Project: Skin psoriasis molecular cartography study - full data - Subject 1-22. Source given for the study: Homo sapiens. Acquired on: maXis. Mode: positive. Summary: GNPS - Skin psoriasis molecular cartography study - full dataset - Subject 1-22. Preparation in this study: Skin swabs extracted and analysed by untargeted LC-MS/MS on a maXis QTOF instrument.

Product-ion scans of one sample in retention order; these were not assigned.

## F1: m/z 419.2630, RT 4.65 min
m/e  Relative
417.2514  84.0
402.2488  39.1
401.2565  100.0
386.2282  31.6
385.2268  77.0
383.2441  50.5
259.1534  42.4
231.1300  45.2
227.1264  72.3
213.1128  29.0
203.1292  37.9
193.1202  27.3
173.1137  30.3
125.0959  39.5

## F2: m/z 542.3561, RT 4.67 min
m/e  Relative
542.3539  100.0
540.3337  7.1
489.3578  7.2
369.2110  7.2
291.1825  8.5
233.1415  16.4
215.1626  7.3
175.0960  27.4
157.1211  32.5
155.1112  7.7
133.0869  14.6
117.0905  16.5
117.0544  52.1
99.0802  10.6

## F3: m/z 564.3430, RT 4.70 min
m/e  Relative
564.3452  100.0
562.3333  10.2
561.3373  13.8
545.3472  5.7
527.3214  6.3
507.3339  6.4
506.3366  14.5
505.3365  50.2
447.2883  5.2
371.2089  5.4
267.1631  5.7
251.1258  5.3
227.1282  6.9
89.0608  6.3

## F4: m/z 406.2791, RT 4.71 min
m/e  Relative
406.2747  29.0
404.2489  27.1
404.2121  29.0
389.2327  32.4
387.2377  36.3
372.2429  54.3
371.2373  100.0
369.2570  48.2
229.1421  45.7
217.1413  35.6
173.1204  24.2
163.0760  39.5
157.1212  37.7
109.1037  27.5

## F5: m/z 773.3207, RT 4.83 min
m/e  Relative
773.3211  100.0
770.3560  3.5
601.2457  3.7
513.1910  3.0
429.1829  3.4
401.1615  4.8
385.1446  5.6
367.1345  3.2
343.2986  5.3
301.2824  3.9
257.1028  4.9
247.1660  3.3
240.2327  10.7
167.0688  2.8

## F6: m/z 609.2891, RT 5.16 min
m/e  Relative
609.2877  100.0
607.3734  16.9
607.2896  11.5
606.4050  5.8
435.2011  4.1
423.1966  12.8
421.1872  5.7
391.2102  3.9
245.1390  8.9
227.1291  7.7
209.0761  5.9
175.1282  4.4
171.0977  4.9
95.0521  5.0

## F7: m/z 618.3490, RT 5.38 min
m/e  Relative
616.4618  22.2
616.3234  19.3
615.3406  35.5
601.3287  20.6
597.3239  24.2
584.3248  24.3
583.3161  100.0
415.2298  18.4
413.2185  53.7
397.2231  25.9
227.1299  38.7
171.1006  23.5
123.0788  18.8
117.0923  25.0

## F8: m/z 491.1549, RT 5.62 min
m/e  Relative
489.3255  7.2
489.2795  3.2
488.3281  13.4
476.1111  4.0
475.1095  17.1
371.0776  5.2
335.0989  9.3
334.0962  100.0
267.0538  3.6
215.0222  5.0
197.0124  3.9
160.9908  4.0
149.0593  19.8
105.0330  14.6

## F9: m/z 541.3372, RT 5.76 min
m/e  Relative
541.3364  100.0
523.3365  22.0
521.3395  17.8
507.3624  20.1
505.3545  19.4
399.2362  64.4
369.2256  40.2
353.2340  49.6
227.1264  59.0
189.1131  53.0
171.0990  18.1
143.1069  31.4
125.0963  53.6
109.1023  22.7

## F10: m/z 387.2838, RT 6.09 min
m/e  Relative
385.2578  22.6
371.2620  13.0
369.2554  11.4
351.2481  13.5
327.0858  12.2
309.2227  11.6
269.2497  13.4
233.1731  52.8
176.1352  14.6
175.1333  100.0
135.1011  16.6
117.0909  81.6
109.1002  17.4
99.0821  22.1

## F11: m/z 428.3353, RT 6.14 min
m/e  Relative
428.3373  88.0
411.2401  3.1
409.2779  2.9
309.2960  5.7
309.2640  4.3
308.2669  22.6
307.2622  100.0
201.1588  3.0
147.1121  4.1
133.0875  3.8
115.0749  3.6
109.1023  2.9
107.0876  3.0
81.0307  4.3

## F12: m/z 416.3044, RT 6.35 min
m/e  Relative
414.3572  15.4
349.2538  8.1
309.2799  10.7
291.2156  13.3
251.1833  7.0
233.1717  43.6
176.1353  15.8
175.1312  100.0
146.1115  7.7
137.1094  8.5
118.0936  6.9
117.0903  93.6
101.0940  6.8
99.0807  11.0

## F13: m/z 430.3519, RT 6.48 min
m/e  Relative
430.3527  58.6
310.2809  22.2
309.2782  100.0

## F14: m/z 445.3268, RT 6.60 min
m/e  Relative
443.3005  11.1
425.3095  3.9
367.2664  3.8
291.2149  5.3
283.2641  5.4
234.1764  7.1
233.1745  36.2
204.1523  4.4
176.1343  6.5
175.1328  60.4
157.1217  6.2
118.0947  5.8
117.0908  100.0
115.0749  3.8

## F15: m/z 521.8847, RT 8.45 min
m/e  Relative
520.3688  35.0
519.3629  37.6
507.4139  14.3
445.3132  9.3
243.1734  11.0
231.1958  13.9
214.1553  20.1
185.1344  11.3
173.1525  100.0
117.0899  37.4
115.1115  96.9
115.0758  10.2
101.0963  10.4
81.0310  22.6
